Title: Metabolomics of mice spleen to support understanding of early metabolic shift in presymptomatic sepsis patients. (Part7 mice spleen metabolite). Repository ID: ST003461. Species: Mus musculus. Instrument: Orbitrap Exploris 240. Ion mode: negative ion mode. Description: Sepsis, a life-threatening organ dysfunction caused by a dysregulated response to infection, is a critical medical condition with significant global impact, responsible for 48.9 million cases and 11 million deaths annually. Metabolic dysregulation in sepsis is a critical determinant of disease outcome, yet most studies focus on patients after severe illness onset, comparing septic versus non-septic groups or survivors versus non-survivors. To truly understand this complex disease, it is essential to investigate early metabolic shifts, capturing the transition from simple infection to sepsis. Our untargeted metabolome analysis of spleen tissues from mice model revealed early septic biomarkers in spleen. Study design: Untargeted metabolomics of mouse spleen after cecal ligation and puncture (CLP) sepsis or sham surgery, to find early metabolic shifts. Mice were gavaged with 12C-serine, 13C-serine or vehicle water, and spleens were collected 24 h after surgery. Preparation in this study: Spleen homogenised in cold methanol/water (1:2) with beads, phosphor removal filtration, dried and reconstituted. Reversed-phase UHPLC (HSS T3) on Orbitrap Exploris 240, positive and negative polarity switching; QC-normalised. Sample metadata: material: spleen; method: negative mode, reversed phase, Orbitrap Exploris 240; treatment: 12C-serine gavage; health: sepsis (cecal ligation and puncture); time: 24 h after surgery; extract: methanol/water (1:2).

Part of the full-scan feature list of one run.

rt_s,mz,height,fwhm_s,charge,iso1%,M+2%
341,272.162,1.3e5,3,-,-,-
341,292.130,9.3e4,3,-,-,-
341,389.183,7.3e4,3,-,-,-
341,459.209,6.9e4,3,-,-,-
341,514.300,5.4e4,3,-,-,-
341,488.158,3.8e5,3,-,-,-
341,524.135,3.5e5,3,-,-,-
341,341.984,3.2e5,3,-,-,-
341,317.045,2.2e5,3,-,-,-
341,343.981,2.0e5,3,1,32,-
341,308.005,1.9e5,3,-,-,-
341,399.225,1.8e5,3,-,-,-
341,307.016,1.5e5,3,-,-,-
341,342.992,1.1e5,3,-,-,-
341,319.045,1.0e5,3,-,-,-
341,380.230,1.0e5,3,-,-,-
341,285.107,1.0e5,3,-,-,-
341,218.117,9.2e4,3,-,-,-
341,590.285,8.6e4,3,-,-,-
341,681.345,8.2e4,2,-,-,-
341,360.177,7.8e4,3,-,-,-
341,271.039,7.6e4,3,-,-,-
341,349.868,7.0e4,38,-,-,-
341,436.197,6.6e4,3,-,-,-
341,333.089,6.4e4,3,-,-,-
341,352.013,6.3e4,3,-,-,-
341,243.116,5.8e4,3,-,-,-
341,385.032,5.7e4,3,-,-,-
341,416.969,5.4e4,3,-,-,-
342,303.120,1.4e5,3,-,-,-
342,349.152,1.3e5,3,-,-,-
342,436.134,9.8e4,3,-,-,-
342,329.183,8.6e4,4,-,-,-
342,322.141,7.1e4,3,-,-,-
342,514.214,6.8e4,3,-,-,-
342,339.838,6.1e4,15,-,-,-
342,290.116,6.0e4,5,-,-,-
343,125.873,2.5e5,6,-,-,-
343,217.866,1.9e5,6,-,-,-
343,229.874,1.8e5,15,-,-,-
343,430.181,1.1e5,3,-,-,-
343,256.955,1.0e5,15,-,-,-
343,219.845,9.4e4,9,-,-,-
343,197.902,8.9e4,6,-,-,-
343,320.023,8.8e4,3,-,-,-
343,330.052,8.6e4,3,-,-,-
343,207.837,7.3e4,6,-,-,-
343,231.871,6.6e4,12,-,-,-
343,193.877,6.5e4,7,-,-,-
343,197.890,6.4e4,9,-,-,-
343,330.167,6.2e4,5,-,-,-
343,205.840,6.1e4,7,-,-,-
343,345.128,5.9e4,3,-,-,-
343,308.864,5.9e4,12,-,-,-
344,344.183,3.5e5,3,1,16,-
344,170.871,1.9e5,15,-,-,-
344,239.903,1.9e5,16,-,-,-
344,896.998,1.4e5,3,2,91,-
344,368.995,1.2e5,3,-,-,-
344,344.055,1.1e5,3,-,-,-
344,346.162,6.7e4,3,-,-,-
344,221.843,6.6e4,7,-,-,-
344,381.021,6.5e4,3,-,-,-
344,511.793,5.5e4,13,-,-,-
345,389.053,2.7e5,3,-,-,-
345,358.123,2.5e5,3,-,-,-
345,207.931,2.1e5,16,-,-,-
345,379.024,1.9e5,3,-,-,-
345,338.184,1.6e5,3,-,-,-
345,127.870,1.4e5,7,-,-,-
345,452.176,1.2e5,3,-,-,-
345,131.035,1.2e5,3,-,-,-
345,432.160,8.2e4,3,-,-,-
345,374.160,8.0e4,3,-,-,-
345,354.144,6.9e4,3,-,-,-
345,123.902,5.9e4,6,-,-,-
345,943.008,5.8e4,3,2,84,-
345,580.285,4.7e5,3,1,28,-
345,904.516,3.9e5,3,2,104,-
345,336.859,2.8e5,15,1,11,-
345,215.869,2.5e5,7,-,-,-
345,126.881,2.4e5,15,-,-,-
345,180.900,2.4e5,15,-,-,-
345,180.973,1.4e5,17,-,-,-
345,211.918,1.2e5,7,-,-,-
345,326.830,1.1e5,7,-,-,-
345,138.907,1.0e5,12,-,-,-
345,238.858,8.6e4,7,-,-,-
345,258.916,8.2e4,7,-,-,-
345,371.266,8.0e4,3,-,-,-
345,483.221,7.7e4,3,-,-,-
345,248.887,7.2e4,7,-,-,-
345,314.172,7.0e4,4,-,-,-
345,361.117,6.2e4,3,-,-,-
345,163.941,6.2e4,15,-,-,-
345,414.272,5.4e4,3,-,-,-
346,136.910,3.0e5,15,-,-,-
346,387.102,1.7e5,3,-,-,-
346,424.058,1.6e5,3,-,-,-
346,172.868,1.3e5,15,-,-,-
346,414.029,1.1e5,3,-,-,-
346,393.128,8.9e4,3,-,-,-
346,189.858,6.7e4,10,-,-,-
346,349.026,5.9e4,3,-,-,-
347,373.123,1.2e5,3,-,-,-
347,227.104,1.1e5,4,-,-,-
347,309.109,1.0e5,3,-,-,-
347,357.214,9.3e4,3,-,-,-
347,358.047,7.8e4,3,-,-,-
347,377.044,6.4e4,3,-,-,-
347,358.198,2.5e5,3,1,14,-
347,403.068,2.0e5,3,-,-,-
347,290.115,2.0e5,3,-,-,-
347,372.139,1.2e5,3,-,-,-
347,393.039,1.1e5,3,-,-,-
347,308.988,1.1e5,3,-,-,-
347,358.071,9.6e4,3,-,-,-
347,342.968,9.1e4,3,-,-,-
347,317.020,8.9e4,3,-,-,-
347,383.011,6.1e4,3,-,-,-
347,309.996,5.4e4,3,-,-,-
348,543.108,4.2e5,3,-,-,-
348,306.992,3.3e5,3,-,-,-
348,88.040,2.6e5,3,-,-,-
348,335.034,2.5e5,3,1,21,42
348,271.015,2.4e5,3,-,-,-
348,583.150,2.0e5,3,-,-,-
348,308.000,1.8e5,3,-,-,-
348,350.172,1.6e5,3,-,-,-
348,545.105,1.4e5,3,-,-,-
348,343.976,1.3e5,3,-,-,-
348,281.099,1.3e5,3,-,-,-
348,254.080,9.0e4,3,-,-,-
348,376.037,8.1e4,3,-,-,-
348,345.973,8.1e4,3,-,-,-
348,548.158,7.5e4,2,-,-,-
348,272.023,7.3e4,3,-,-,-
348,318.029,6.8e4,3,-,-,-
348,244.100,6.3e4,3,-,-,-
348,642.273,5.8e4,3,-,-,-
348,344.965,5.3e4,3,-,-,-
349,359.974,4.8e5,3,-,-,-
349,560.114,4.7e5,3,-,-,-
349,471.225,4.2e5,3,-,-,-
349,570.142,3.6e5,3,-,-,-
349,361.971,3.1e5,3,1,37,16
349,325.005,2.1e5,3,-,-,-
349,331.141,2.0e5,3,1,21,-
349,377.183,1.9e5,3,-,-,-
349,360.981,1.8e5,3,-,-,-
349,378.036,1.2e5,3,-,-,-
349,351.078,1.1e5,3,-,-,-
349,303.096,1.1e5,3,-,-,-
349,480.964,1.0e5,3,-,-,-
349,349.102,8.9e4,3,-,-,-
349,327.002,7.3e4,3,-,-,-
349,403.021,5.9e4,3,-,-,-
349,393.009,5.8e4,3,-,-,-
349,591.275,5.7e4,3,-,-,-
349,448.019,5.4e4,3,-,-,-
349,925.029,2.4e5,3,2,106,-
349,374.982,1.8e5,3,-,-,-
349,392.035,1.8e5,3,-,-,-
349,385.010,1.6e5,3,1,32,-
349,226.120,1.3e5,3,-,-,-
349,386.205,1.1e5,3,-,-,-
349,323.997,1.1e5,5,-,-,-
349,948.032,1.0e5,3,2,110,-
349,918.481,8.5e4,3,-,-,-
349,316.151,8.3e4,3,-,-,-
349,361.105,7.4e4,3,-,-,-
350,332.031,4.0e5,3,1,11,42
350,286.177,2.6e5,5,1,17,-
350,398.183,1.8e5,3,1,30,-
350,402.178,1.5e5,3,-,-,-
350,400.170,7.0e4,4,-,-,-
351,366.016,4.8e5,3,1,11,-
351,227.104,3.2e5,3,-,-,-
351,355.987,2.9e5,3,-,-,-
351,347.955,9.3e4,2,-,-,-
351,536.158,8.5e4,3,-,-,-
351,917.033,6.7e4,3,-,-,-
351,310.989,5.5e4,3,-,-,-
351,522.142,3.7e5,2,1,27,-
351,130.087,2.2e5,4,-,-,-
351,486.293,1.8e5,3,-,-,-
351,476.136,1.6e5,3,-,-,-
351,298.141,1.1e5,3,-,-,-
351,437.240,1.1e5,3,-,-,-
351,321.018,1.1e5,3,-,-,-
351,237.101,9.2e4,3,-,-,-
351,585.211,7.7e4,3,-,-,-
351,575.182,7.0e4,3,-,-,-
352,291.021,5.0e5,3,1,10,35
352,327.986,4.5e5,4,-,-,-
352,457.175,4.3e5,3,-,-,-
352,202.122,3.9e5,3,-,-,-
352,300.041,3.6e5,4,-,-,-
352,157.135,3.4e5,3,-,-,-
352,326.998,3.3e5,3,-,-,-
